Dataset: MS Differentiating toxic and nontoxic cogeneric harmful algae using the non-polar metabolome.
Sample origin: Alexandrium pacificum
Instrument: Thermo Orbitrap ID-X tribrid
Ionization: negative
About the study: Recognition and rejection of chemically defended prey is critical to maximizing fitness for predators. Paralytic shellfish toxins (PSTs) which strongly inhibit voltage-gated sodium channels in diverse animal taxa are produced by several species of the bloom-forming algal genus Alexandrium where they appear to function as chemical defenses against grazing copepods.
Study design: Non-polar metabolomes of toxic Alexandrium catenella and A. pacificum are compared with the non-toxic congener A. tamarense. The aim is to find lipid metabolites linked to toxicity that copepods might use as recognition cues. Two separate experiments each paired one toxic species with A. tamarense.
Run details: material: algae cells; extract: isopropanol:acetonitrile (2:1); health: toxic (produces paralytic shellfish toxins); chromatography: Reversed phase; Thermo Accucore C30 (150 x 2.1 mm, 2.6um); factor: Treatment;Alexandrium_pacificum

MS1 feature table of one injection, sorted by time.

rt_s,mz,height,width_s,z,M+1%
319,664.309,1.9e5,5,1,39
319,1089.504,1.5e5,5,1,59
320,801.565,3.3e5,4,-,-
321,884.564,7.7e5,5,1,49
321,598.497,2.4e5,3,1,29
321,1479.042,2.0e5,3,1,107
321,722.503,1.9e5,4,1,50
322,1594.036,8.3e5,3,1,118
322,605.587,4.9e5,12,-,-
322,560.481,2.3e5,4,-,-
322,691.563,1.9e5,4,-,-
322,684.487,1.9e5,4,-,-
322,831.559,1.8e5,3,1,62
322,676.513,1.7e5,4,-,-
322,802.569,1.6e5,6,-,-
322,735.651,1.4e5,4,-,-
322,905.652,7.4e5,6,1,64
322,787.552,5.0e5,4,1,55
322,1354.005,4.3e5,6,1,96
322,789.625,1.8e5,18,-,-
322,638.497,1.4e5,4,-,-
323,800.626,6.5e5,6,1,61
323,797.499,5.0e5,5,1,54
323,775.558,4.0e5,5,1,50
323,173.436,1.6e5,23,-,-
323,819.615,1.5e5,5,1,46
323,667.515,3.4e5,3,1,44
323,1380.004,2.6e5,5,1,98
323,781.563,2.5e5,4,1,42
323,845.630,1.7e5,6,-,-
323,879.636,1.7e5,8,1,48
324,675.476,9.4e5,6,1,46
324,900.657,7.5e5,6,1,71
324,1121.934,4.0e5,4,1,86
324,779.725,2.7e5,7,1,52
324,694.524,1.8e5,4,-,-
324,796.503,1.5e5,7,-,-
324,527.433,1.5e5,4,-,-
324,787.610,1.4e5,9,-,-
325,1610.031,5.1e5,4,1,131
325,799.483,4.5e5,7,1,55
325,255.233,3.1e5,4,-,-
325,507.443,2.4e5,4,1,22
325,693.531,1.9e5,3,-,-
326,869.561,4.1e5,5,1,48
326,1037.511,2.5e5,4,1,60
326,991.505,2.1e5,5,1,78
326,897.662,1.5e5,6,-,-
326,1352.028,5.2e5,5,1,92
326,1007.865,4.9e5,4,1,85
326,947.678,2.8e5,8,1,52
326,691.515,2.4e5,7,1,70
326,159.975,2.0e5,18,-,-
326,509.459,1.8e5,6,-,-
326,578.523,1.6e5,8,-,-
327,1636.046,2.7e5,4,1,105
327,791.545,1.8e5,6,1,57
327,1608.052,1.5e5,3,1,113
327,953.548,1.4e5,6,-,-
328,970.546,9.7e5,4,1,32
328,367.358,6.3e5,5,1,29
328,467.284,6.0e5,5,1,25
328,735.589,2.4e5,5,1,40
328,1163.381,1.8e5,6,1,39
328,743.583,1.4e5,7,1,59
328,701.492,8.2e5,5,1,53
328,1634.067,2.8e5,3,1,89
328,900.621,2.8e5,4,1,57
328,858.595,1.9e5,4,1,51
328,1380.021,1.9e5,5,1,74
329,717.615,9.8e5,5,1,45
329,1033.881,5.3e5,4,1,72
329,1378.044,5.2e5,4,1,97
329,577.520,3.5e5,8,-,-
329,887.625,1.6e5,3,1,43
329,1618.036,1.6e5,4,1,123
329,825.498,4.7e5,7,1,57
329,1273.874,3.0e5,6,1,107
329,1504.092,1.9e5,4,1,113
329,537.526,1.8e5,6,1,30
329,579.535,1.5e5,11,-,-
329,761.605,1.4e5,6,1,55
329,704.492,1.4e5,6,-,-
329,689.645,1.4e5,23,-,-
330,521.495,2.5e5,12,-,-
331,707.656,2.9e5,10,1,53
331,881.575,1.1e6,4,1,60
331,827.539,6.0e5,5,1,59
331,880.579,3.1e5,4,-,-
331,595.542,2.6e5,6,1,36
331,248.961,2.4e5,4,-,-
331,1406.038,1.7e5,4,1,106
331,823.515,1.7e5,8,1,61
332,858.548,1.4e5,5,-,-
332,951.546,2.4e5,5,-,-
334,884.564,7.4e5,5,1,56
334,694.563,5.9e5,6,1,40
334,952.549,2.8e5,10,1,40
334,799.582,2.6e5,4,1,44
335,801.565,1.1e6,4,1,56
